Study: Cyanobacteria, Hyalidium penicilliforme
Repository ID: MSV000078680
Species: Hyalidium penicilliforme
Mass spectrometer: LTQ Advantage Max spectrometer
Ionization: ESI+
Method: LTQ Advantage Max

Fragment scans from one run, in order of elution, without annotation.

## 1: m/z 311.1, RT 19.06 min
• 100.0 — 12
• 108.9 — 9
• 111.1 — 7
• 113.0 — 6
• 135.0 — 5
• 137.1 — 14
• 140.2 — 5
• 142.9 — 9
• 146.8 — 6
• 151.2 — 7
• 164.7 — 4
• 174.9 — 15
• 176.1 — 96
• 178.2 — 6
• 183.1 — 7
• 185.1 — 7
• 193.1 — 15
• 219.6 — 4
• 228.1 — 52
• 229.1 — 54
• 230.1 — 5
• 237.0 — 5
• 243.3 — 23
• 261.3 — 23
• 268.0 — 8
• 269.5 — 7
• 274.9 — 20
• 275.5 — 7
• 278.9 — 100
• 279.6 — 6
• 283.3 — 6
• 293.0 — 36
• 294.6 — 5
• 302.9 — 6
• 305.6 — 10
• 311.2 — 11

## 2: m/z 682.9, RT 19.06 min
• 406.4 — 4
• 410.9 — 5
• 447.1 — 6
• 478.2 — 6
• 499.4 — 4
• 521.1 — 7
• 530.8 — 8
• 540.8 — 5
• 545.8 — 5
• 547.4 — 6
• 559.4 — 5
• 588.7 — 9
• 590.1 — 21
• 592.4 — 4
• 595.1 — 9
• 596.9 — 5
• 603.4 — 100
• 605.1 — 13
• 609.0 — 4
• 614.5 — 6
• 615.2 — 5
• 618.1 — 5
• 621.0 — 9
• 623.2 — 18
• 624.4 — 11
• 632.3 — 5
• 636.2 — 4
• 639.5 — 11
• 646.3 — 7
• 647.2 — 5
• 650.3 — 19
• 651.2 — 48
• 653.4 — 6
• 664.3 — 31
• 665.4 — 12
• 667.0 — 5

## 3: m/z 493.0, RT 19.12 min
• 242.2 — 4
• 251.2 — 13
• 321.1 — 4
• 341.1 — 15
• 343.0 — 4
• 352.9 — 11
• 360.1 — 7
• 364.2 — 7
• 366.1 — 4
• 373.7 — 4
• 409.8 — 10
• 420.8 — 5
• 424.8 — 6
• 426.2 — 11
• 434.6 — 5
• 435.2 — 4
• 451.5 — 8
• 456.3 — 17
• 457.3 — 100
• 460.6 — 42
• 461.3 — 57
• 464.2 — 16
• 474.3 — 24
• 475.3 — 12
• 476.5 — 9
• 477.1 — 4
• 478.2 — 4
• 483.3 — 6

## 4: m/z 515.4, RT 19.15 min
• 184.9 — 53
• 188.0 — 10
• 203.0 — 10
• 232.9 — 5
• 251.1 — 7
• 259.0 — 100
• 278.2 — 16
• 282.1 — 5
• 334.1 — 8
• 353.1 — 63
• 354.3 — 8
• 415.4 — 5
• 456.4 — 6
• 467.5 — 6
• 479.2 — 7
• 485.7 — 4
• 487.5 — 5
• 492.2 — 5
• 496.5 — 15
• 497.1 — 19
• 498.3 — 9
• 501.5 — 7
• 505.9 — 5

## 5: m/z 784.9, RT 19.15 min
• 312.1 — 6
• 394.4 — 5
• 410.2 — 6
• 418.0 — 4
• 422.2 — 5
• 432.6 — 7
• 531.1 — 9
• 543.0 — 4
• 559.2 — 15
• 576.3 — 5
• 591.2 — 7
• 622.2 — 5
• 645.2 — 6
• 649.5 — 100
• 665.2 — 6
• 691.5 — 4
• 724.3 — 7
• 739.8 — 4
• 741.2 — 4
• 741.8 — 7
• 747.4 — 6
• 748.3 — 7
• 752.2 — 13
• 753.3 — 33
• 754.9 — 7
• 766.5 — 48
• 767.4 — 17
• 768.5 — 7

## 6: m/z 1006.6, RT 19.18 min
• 371.2 — 30
• 423.3 — 20
• 493.9 — 7
• 572.5 — 32
• 583.3 — 34
• 627.1 — 16
• 656.6 — 35
• 662.2 — 35
• 673.6 — 19
• 682.4 — 20
• 705.1 — 10
• 710.5 — 26
• 724.8 — 62
• 729.0 — 7
• 730.8 — 17
• 738.4 — 11
• 759.7 — 19
• 798.4 — 52
• 823.5 — 8
• 829.3 — 12
• 831.5 — 31
• 844.6 — 12
• 865.8 — 23
• 871.2 — 40
• 914.6 — 23
• 919.6 — 13
• 935.0 — 22
• 943.5 — 17
• 946.6 — 19
• 961.1 — 100
• 969.2 — 60
• 974.4 — 13
• 975.1 — 28
• 987.9 — 69
• 988.6 — 66
• 989.9 — 14

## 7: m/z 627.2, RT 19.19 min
• 212.8 — 11
• 220.8 — 32
• 256.9 — 46
• 264.3 — 8
• 265.1 — 7
• 282.6 — 8
• 300.3 — 10
• 300.9 — 62
• 306.3 — 10
• 309.0 — 19
• 326.9 — 13
• 339.2 — 7
• 352.6 — 13
• 355.2 — 10
• 398.9 — 14
• 440.9 — 12
• 459.1 — 60
• 460.2 — 12
• 495.1 — 32
• 499.4 — 9
• 517.1 — 7
• 520.7 — 7
• 538.0 — 8
• 539.1 — 53
• 565.3 — 7
• 567.2 — 19
• 568.2 — 7
• 582.9 — 95
• 590.4 — 24
• 591.1 — 22
• 594.1 — 16
• 595.3 — 27
• 597.6 — 20
• 608.1 — 100
• 609.1 — 79
• 613.7 — 11

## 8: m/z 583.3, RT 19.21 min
• 176.9 — 25
• 212.7 — 17
• 220.9 — 34
• 256.5 — 15
• 257.1 — 42
• 264.8 — 25
• 282.9 — 19
• 300.9 — 93
• 308.9 — 22
• 327.0 — 18
• 344.5 — 9
• 352.8 — 18
• 354.4 — 6
• 397.1 — 14
• 407.1 — 9
• 415.1 — 100
• 448.1 — 71
• 451.0 — 10
• 477.0 — 7
• 494.9 — 39
• 508.2 — 6
• 510.7 — 7
• 523.0 — 8
• 537.1 — 9
• 538.4 — 10
• 539.2 — 69
• 540.9 — 19
• 545.3 — 8
• 546.9 — 6
• 549.8 — 7
• 550.5 — 12
• 555.2 — 14
• 564.0 — 12
• 564.9 — 45
• 566.2 — 17
• 567.7 — 7

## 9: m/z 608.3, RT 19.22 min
• 528.1 — 6
• 531.3 — 6
• 549.3 — 10
• 572.1 — 41
• 590.1 — 100

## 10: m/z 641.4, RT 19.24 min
• 390.1 — 6
• 553.3 — 8
• 554.3 — 70
• 555.4 — 7
• 581.2 — 32
• 582.3 — 12
• 608.6 — 6
• 609.3 — 41
• 610.3 — 5
• 613.3 — 5
• 623.1 — 100
• 624.2 — 9

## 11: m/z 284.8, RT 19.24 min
• 85.6 — 4
• 87.8 — 100
• 101.8 — 35
• 240.1 — 14
• 240.9 — 4
• 255.1 — 5
• 267.1 — 12

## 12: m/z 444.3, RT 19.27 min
• 186.9 — 88
• 212.0 — 16
• 230.0 — 7
• 368.8 — 100
• 378.1 — 6
• 385.3 — 5
• 411.9 — 23
